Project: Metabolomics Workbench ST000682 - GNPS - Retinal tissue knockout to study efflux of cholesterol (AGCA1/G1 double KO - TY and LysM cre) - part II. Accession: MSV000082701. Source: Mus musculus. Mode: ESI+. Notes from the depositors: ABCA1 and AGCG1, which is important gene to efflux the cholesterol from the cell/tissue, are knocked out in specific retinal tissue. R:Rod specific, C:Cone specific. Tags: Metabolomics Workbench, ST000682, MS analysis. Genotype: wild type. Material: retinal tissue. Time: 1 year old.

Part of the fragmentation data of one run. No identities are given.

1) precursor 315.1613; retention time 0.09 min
58.0641|77;59.0589|9;86.0927|100;150.0194|6;151.0223|4;220.1028|4;227.0355|20;235.1123|4;242.0610|45;270.0884|13;272.0775|3;286.0883|4

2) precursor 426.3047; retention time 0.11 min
101.0620|7;152.0642|4;174.9909|5;175.1331|4;217.1375|4;242.0772|8;251.0057|5;251.0524|5;271.1880|3;279.1647|4;310.2308|12;315.1265|5;315.1640|100;324.1970|6;324.2216|9;324.2464|7;327.0804|55;327.1432|4;327.1807|15;327.2547|4;409.2773|29;426.3083|36

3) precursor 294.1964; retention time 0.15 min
87.0444|8;115.0752|9;121.0670|5;133.1051|9;137.0638|6;146.0755|7;159.0793|6;161.0955|100;165.0544|5;175.1174|6;179.0996|5;193.0973|7;193.1317|12;193.1465|6;203.1057|43;221.1181|43;231.1565|8;238.1425|10;249.1733|5;277.1732|37;277.2199|11;294.1944|81

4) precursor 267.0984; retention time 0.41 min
114.8892|2;114.8995|1;116.8954|2;123.0415|2;133.0918|4;139.0174|5;163.1075|3;166.9522|11;167.1037|4;168.9493|22;226.9863|38;227.0717|18;227.1386|3;267.1012|100

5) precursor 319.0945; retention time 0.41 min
122.9230|2;136.9401|53;138.9385|100;212.9711|8;218.9419|20;220.8997|3;220.9418|36;226.9856|3;234.9167|5;236.9138|24;267.0999|9;274.9123|2;294.8745|11;294.9258|2;295.0124|38;295.0944|7;295.1283|6;319.0961|100

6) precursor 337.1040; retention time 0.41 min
136.9392|15;138.9377|52;140.9358|9;212.9709|2;218.9428|13;220.9009|3;220.9418|23;234.9160|4;236.9164|28;238.9128|15;267.0991|5;294.8765|5;295.0136|19;295.1025|4;295.1403|2;318.9190|19;319.0528|2;319.0963|98;337.1051|100

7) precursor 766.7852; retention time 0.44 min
218.9425|27;234.9155|60;292.8742|81;294.8735|37;308.8545|61;310.8456|28;316.9191|63;332.8953|46;392.9135|26;414.8990|24;488.8295|100;490.8257|58;496.9081|36;570.8340|35;578.9035|42;586.8013|96;588.8023|76;588.9001|33;676.8864|25;684.7869|39;686.7883|36;766.7856|43

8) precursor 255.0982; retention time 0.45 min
57.0733|2;109.0684|2;119.0477|2;120.0879|2;123.0844|7;127.0781|4;133.1040|3;137.0937|5;149.1305|4;153.0925|4;167.0583|6;177.1263|3;191.1690|3;192.1137|2;195.1406|6;199.0996|5;209.1530|2;210.1534|3;245.0729|7;245.1146|100;245.1662|7;255.0982|48

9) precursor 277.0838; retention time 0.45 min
112.8948|6;133.0484|3;139.0012|2;143.1633|2;153.0916|3;157.0491|14;179.1082|2;195.1416|4;203.0873|4;212.0821|2;227.1683|2;235.1741|2;245.0409|2;245.0793|3;245.1148|36;255.0121|3;255.0586|4;255.0755|2;255.0982|34;255.1258|7;255.1493|12;277.0838|100

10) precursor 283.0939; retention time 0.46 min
119.0493|3;133.0642|2;135.0766|4;157.0520|7;203.0962|4;245.1161|24;255.0169|4;255.0686|5;255.0981|23;255.1311|5;255.1552|3;277.0836|100;277.1832|4;283.0925|30

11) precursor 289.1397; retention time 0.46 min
135.1180|4;157.0529|6;177.1360|3;182.1141|3;203.0977|4;206.9797|3;209.0606|3;245.1158|21;255.0563|3;255.0896|10;255.1092|13;255.1401|6;255.1565|5;277.0291|3;277.0835|100;277.1398|4;277.1833|3;283.0954|54;283.1317|52;283.1771|3;283.1988|7;289.1391|99

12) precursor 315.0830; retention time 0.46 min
59.0625|17;136.9399|15;202.9676|4;217.1020|1;218.9428|21;229.1403|2;245.1141|6;255.0977|8;265.1852|2;277.0478|2;277.0847|24;283.0670|2;283.1000|12;283.1356|13;289.0453|3;289.0839|6;289.1410|48;300.9426|10;301.0859|6;301.1398|60;301.1907|2;315.0819|100

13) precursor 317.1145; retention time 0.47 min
135.0823|1;136.0856|1;136.9399|37;218.9431|22;234.9170|7;245.1159|1;255.0988|1;277.0807|4;283.0956|2;283.1261|2;283.1494|1;289.0843|1;289.1429|6;300.1482|1;300.9506|2;301.1413|11;315.0841|26;315.1453|2;315.1694|2;317.1152|100

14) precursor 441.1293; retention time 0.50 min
267.1212|3;277.0848|2;343.1275|7;387.0987|8;387.1821|100;387.2404|4;441.1337|43

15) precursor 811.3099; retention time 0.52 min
425.1368|100;453.1689|39;811.3093|12

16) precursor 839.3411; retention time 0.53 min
425.1372|42;453.1682|100;839.3434|20

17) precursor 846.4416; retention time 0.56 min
119.0854|14;135.0802|6;281.1383|16;295.1175|5;397.2013|5;413.8948|3;415.2110|100;432.2377|55;846.4434|39

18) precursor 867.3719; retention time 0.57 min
451.7306|7;453.1671|100;454.0596|22;454.2537|7;454.3958|29;454.7227|27;454.8829|23;455.0641|12;867.3734|35

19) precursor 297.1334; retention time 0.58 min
57.0726|6;79.0558|3;105.0748|7;122.0349|3;123.0794|5;129.0502|11;133.0666|100;133.1068|3;149.0242|13;149.0423|2;150.0258|20;167.1077|4;169.1161|2;206.0900|18;279.1217|15;280.1516|8;297.1366|13

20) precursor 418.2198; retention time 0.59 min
88.1135|2;119.0866|44;120.0894|41;121.0930|15;122.1001|2;133.0665|3;135.0797|6;136.0829|5;199.1108|3;337.2400|2;355.0983|2;356.2115|16;372.2444|100;372.3468|2;397.1630|3;397.1971|22;418.2232|24

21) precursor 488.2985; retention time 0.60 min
74.0981|7;437.1945|12;460.2624|2;473.2662|100;488.3026|14

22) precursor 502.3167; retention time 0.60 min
88.1134|51;415.2090|1;437.1943|4;460.2712|1;473.2659|40;488.3012|9;502.3171|100

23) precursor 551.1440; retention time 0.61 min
415.2135|6;453.1660|88;473.2643|18;488.2844|2;488.3107|2;491.1270|2;502.3166|100;514.1724|3;514.1932|4;514.3240|14;516.1738|3;516.2771|3;516.3311|84;551.1404|7

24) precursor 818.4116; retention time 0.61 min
119.0857|12;135.0803|3;281.1379|5;387.1823|24;404.2093|15;415.2119|100;432.2389|66;453.1670|36;473.2637|4;502.3170|28;514.1780|2;514.3166|4;516.3319|21;551.1447|4;551.3238|8;818.4138|26

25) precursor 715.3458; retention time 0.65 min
251.0567|4;277.0750|4;297.1316|4;379.1079|4;415.2115|17;437.1924|100;453.1610|16;455.1613|2;471.1679|14;513.1787|97;513.2786|3;513.3306|3;715.3534|5

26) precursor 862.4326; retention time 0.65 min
119.0850|8;135.0801|2;281.1374|4;297.1344|12;415.2123|56;416.2144|2;431.2078|13;432.2364|29;437.1932|100;448.2347|7;453.1632|9;455.1645|2;471.1702|6;513.1793|37;715.3525|6;862.4384|13

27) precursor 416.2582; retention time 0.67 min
91.0551|3;107.0860|3;117.0700|3;119.0858|100;120.0889|74;133.0649|4;134.0680|2;135.0805|16;136.0839|10;281.1392|4;282.1421|6;296.1205|3;398.2051|3

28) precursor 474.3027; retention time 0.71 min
59.0629|100;60.0659|13;60.0828|5;88.1131|7;107.0852|3;115.0529|3;117.0701|5;119.0857|73;129.0542|4;133.0650|6;135.0805|45;147.0649|3;281.1367|7;415.2126|46;457.2229|7;472.7696|3

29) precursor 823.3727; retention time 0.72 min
409.1748|8;437.1945|100;453.1670|2;474.2718|15;515.1932|3;515.3166|4;823.3817|45

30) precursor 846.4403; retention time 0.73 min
119.0853|15;135.0802|6;281.1384|18;295.1177|5;397.2012|6;413.8962|3;415.2113|100;432.2381|56;437.1959|3;823.3863|3;846.4449|37
